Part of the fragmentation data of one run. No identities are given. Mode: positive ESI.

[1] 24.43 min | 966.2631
281.051,100 355.071,91 341.018,87 221.085,86 299.062,81 359.029,79
149.045,74 225.043,55 415.038,47 285.010,38

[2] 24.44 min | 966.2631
429.110,100 503.127,95 281.053,56 355.069,46 341.029,29 299.025,18
947.944,14 948.910,11 359.015,8 949.921,8

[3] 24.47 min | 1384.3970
1325.201,100 1367.311,99 1336.403,74 1327.363,49 1366.623,45 1349.089,39
1297.106,34 1335.072,32 1102.189,31 1098.602,30

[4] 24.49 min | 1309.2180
1277.237,100 1293.218,26 1189.169,23 1276.357,16 1188.372,5 1115.136,4
1101.170,3

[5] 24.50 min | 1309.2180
1276.220,100 1292.216,31 1188.121,26 1275.581,24 1291.299,7 1187.263,5
1100.181,4 1114.222,4 1202.117,3

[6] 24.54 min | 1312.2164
1279.041,100 1295.088,37 1191.120,35 1190.154,8 1293.809,6 1103.140,4
1188.848,3 1117.176,3

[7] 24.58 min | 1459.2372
1411.456,100 1235.272,85 1337.199,63 1322.649,55 1425.316,51 1323.303,41
1249.342,38 1408.717,36 1372.079,31 1226.830,31

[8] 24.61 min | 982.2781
149.045,100 221.085,95 281.052,93 299.062,86 355.071,79 341.019,76
225.044,67 359.029,63 239.095,37 415.037,36

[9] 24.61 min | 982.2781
429.127,100 505.132,77 431.112,73 503.145,72 281.106,70 430.140,62
504.164,56 355.103,51 341.051,30 283.057,27

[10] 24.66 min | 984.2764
505.128,100 431.109,96 430.104,61 506.122,50 281.077,50 429.067,47
503.101,44 504.158,41 283.053,39 967.354,39

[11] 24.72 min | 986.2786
431.174,100 506.206,87 507.165,86 505.166,82 432.157,77 433.182,76
283.091,64 358.185,42 357.212,41 504.220,39

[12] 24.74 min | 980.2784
281.052,100 341.019,87 221.085,86 355.071,85 299.062,82 359.029,79
149.045,75 225.044,58 415.038,43 239.095,34

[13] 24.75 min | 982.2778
429.068,100 503.053,81 505.122,75 281.011,75 430.112,73 431.066,68
504.172,59 355.116,55 965.325,28 357.070,27

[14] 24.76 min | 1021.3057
1005.400,100 1006.517,41 889.665,27 962.859,24 938.325,24 665.777,22
909.599,20 902.086,19 935.961,19 766.877,14

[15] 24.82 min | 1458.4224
1336.269,100 1352.024,78 1410.183,48 1458.439,46 1424.299,40 1441.916,39
1322.127,30 1335.530,28 1409.037,15 1440.747,15

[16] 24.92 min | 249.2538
132.134,100 118.143,26 231.218,15 189.214,3

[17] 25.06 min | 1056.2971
355.071,100 221.085,100 149.045,87 281.052,86 299.062,74 225.043,61
341.018,52 359.029,50 285.010,44 356.071,42

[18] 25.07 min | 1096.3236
1079.207,100 1080.283,48 1037.141,27 1061.290,27 1078.218,13 1039.279,13
1009.104,11 784.622,10 911.062,9 1038.077,9

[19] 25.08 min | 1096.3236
1078.113,100 1079.051,91 1052.787,35 1080.049,34 1038.456,31 1060.499,28
1010.994,28 1011.945,28 1059.800,27 765.686,23

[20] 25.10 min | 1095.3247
1034.778,100 733.477,73 1077.075,54 797.579,49 995.721,45 1075.029,42
1010.421,31 1008.890,31 963.882,29 961.794,29

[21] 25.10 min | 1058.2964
149.045,100 221.085,94 357.068,73 281.051,73 355.070,69 299.062,63
225.043,60 356.072,50 301.059,46 285.010,42

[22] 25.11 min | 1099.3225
1081.001,100 1082.253,97 1038.948,72 872.997,49 1063.053,45 1076.214,45
957.213,43 1035.854,35 1064.157,34 914.220,31

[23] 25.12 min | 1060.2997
357.082,100 358.097,66 356.123,58 359.082,55 355.115,50 431.132,49
1043.256,45 432.090,44 505.137,42 507.124,37

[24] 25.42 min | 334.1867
317.157,100 316.340,85 215.127,57 274.204,23 299.236,21 171.223,18
101.113,16 115.083,14 298.344,14 306.219,13

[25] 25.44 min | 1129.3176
221.085,100 355.071,90 149.045,86 281.052,78 225.043,73 299.062,70
341.019,66 359.029,62 285.010,48 239.095,38

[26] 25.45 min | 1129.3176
221.085,100 355.071,97 149.045,82 281.052,79 225.043,75 341.018,72
299.062,72 359.029,66 285.010,54 356.071,42

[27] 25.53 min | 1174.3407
1096.078,100 1156.981,69 1123.702,47 1145.771,38 661.647,34 733.717,33
1110.424,33 355.387,30 1137.908,30 341.094,26

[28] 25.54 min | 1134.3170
431.125,100 357.084,88 432.131,65 433.120,56 355.127,55 356.106,55
430.124,52 358.105,47 429.136,42 359.105,34

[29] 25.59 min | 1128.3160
355.071,100 221.085,93 341.018,72 281.052,71 149.045,66 359.029,65
299.062,63 225.043,57 285.010,41 239.096,31

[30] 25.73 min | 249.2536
132.120,100 118.134,25 231.145,14

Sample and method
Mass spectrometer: LTQ Velos ETD
Method: LC-MS/MS lipidomics positive mode
Run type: blank
Project: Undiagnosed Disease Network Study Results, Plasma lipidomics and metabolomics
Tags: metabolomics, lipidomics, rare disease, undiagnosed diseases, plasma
